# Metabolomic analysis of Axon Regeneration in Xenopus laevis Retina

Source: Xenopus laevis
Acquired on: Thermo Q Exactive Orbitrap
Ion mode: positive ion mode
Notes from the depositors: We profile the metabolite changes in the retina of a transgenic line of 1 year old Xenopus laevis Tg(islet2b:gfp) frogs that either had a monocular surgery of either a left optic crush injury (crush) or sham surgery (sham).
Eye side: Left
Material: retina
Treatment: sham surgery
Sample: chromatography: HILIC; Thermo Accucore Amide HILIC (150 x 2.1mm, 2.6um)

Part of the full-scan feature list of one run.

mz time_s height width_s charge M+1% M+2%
71.082 127 6.9e5 4 - - -
372.258 127 6.9e5 4 - - -
495.088 127 6.9e5 6 - - -
136.112 127 6.8e5 5 - - -
752.513 127 6.8e5 4 1 46 -
312.361 127 6.8e5 3 - - -
615.325 127 6.8e5 4 - - -
729.416 127 6.7e5 4 1 25 -
179.063 127 6.7e5 7 - - -
228.101 127 6.6e5 7 - - -
155.154 127 6.6e5 3 - - -
472.362 127 6.5e5 3 - - -
786.474 127 6.5e5 4 1 54 -
370.367 127 6.4e5 7 - - -
296.242 127 6.3e5 4 - - -
172.133 127 6.2e5 9 - - -
252.143 127 6.2e5 4 - - -
200.200 127 6.2e5 5 - - -
482.403 127 6.1e5 4 - - -
230.247 127 6.1e5 6 - - -
106.065 127 6.1e5 7 - - -
438.377 127 6.0e5 4 - - -
439.220 127 6.0e5 5 - - -
280.190 127 5.9e5 3 - - -
499.221 127 5.9e5 5 - - -
512.414 127 5.9e5 4 - - -
405.052 127 5.8e5 3 - - -
214.216 127 5.8e5 5 - - -
356.315 127 5.7e5 9 - - -
400.304 127 5.6e5 4 - - -
210.133 127 5.6e5 4 - - -
468.388 127 5.5e5 3 - - -
240.966 127 5.5e5 7 - - -
242.247 127 5.5e5 5 - - -
108.081 127 5.4e5 7 - - -
570.455 127 5.3e5 4 - - -
358.257 127 5.3e5 3 - - -
585.286 127 5.3e5 4 - - -
342.100 127 5.2e5 6 - - -
763.377 127 5.2e5 4 - - -
123.971 127 5.1e5 7 - - -
696.435 127 5.1e5 4 - - -
328.320 127 5.1e5 4 - - -
334.286 127 5.1e5 7 - - -
134.096 127 5.1e5 8 - - -
82.053 127 5.1e5 9 - - -
526.430 127 5.0e5 4 - - -
156.042 127 5.0e5 5 - - -
119.085 127 5.0e5 4 - - -
556.440 127 4.9e5 4 - - -
443.333 127 4.8e5 5 - - -
280.299 127 4.8e5 7 - - -
120.081 127 4.8e5 8 - - -
81.988 127 4.8e5 4 - - -
428.336 127 4.8e5 6 - - -
165.138 127 4.8e5 7 - - -
625.390 127 4.8e5 4 - - -
477.342 127 4.7e5 7 - - -
390.335 127 4.7e5 9 - - -
144.138 127 4.7e5 8 - - -
629.312 127 4.7e5 5 - - -
222.169 127 4.6e5 3 - - -
659.351 127 4.6e5 4 - - -
116.143 127 4.6e5 6 - - -
485.244 127 4.6e5 4 - - -
114.066 127 4.5e5 3 - - -
449.347 127 4.5e5 4 - - -
599.388 127 4.5e5 8 - - -
115.123 127 4.5e5 4 - - -
424.362 127 4.4e5 5 - - -
159.112 127 4.4e5 8 - - -
340.356 127 4.4e5 4 - - -
226.951 127 4.4e5 8 - - -
479.094 127 4.3e5 5 - - -
440.408 127 4.2e5 6 - - -
498.398 127 4.2e5 4 - - -
399.249 127 4.2e5 5 - - -
391.192 127 4.2e5 3 - - -
206.102 127 4.1e5 6 - - -
286.273 127 4.1e5 5 - - -
250.201 127 4.1e5 4 - - -
193.133 127 4.1e5 7 - - -
721.348 127 4.0e5 8 - - -
773.442 127 4.0e5 7 - - -
796.539 127 4.0e5 4 - - -
158.117 127 4.0e5 8 - - -
614.482 127 3.9e5 4 - - -
506.323 127 3.9e5 4 - - -
511.084 127 3.9e5 7 - - -
212.200 127 3.8e5 7 - - -
219.094 127 3.8e5 7 - - -
429.317 127 3.8e5 4 - - -
97.040 127 3.8e5 8 - - -
484.383 127 3.7e5 4 - - -
525.286 127 3.7e5 4 - - -
286.309 127 3.7e5 7 - - -
276.268 127 3.7e5 5 - - -
669.416 127 3.7e5 4 - - -
90.092 127 3.6e5 5 - - -
91.054 127 3.6e5 4 - - -
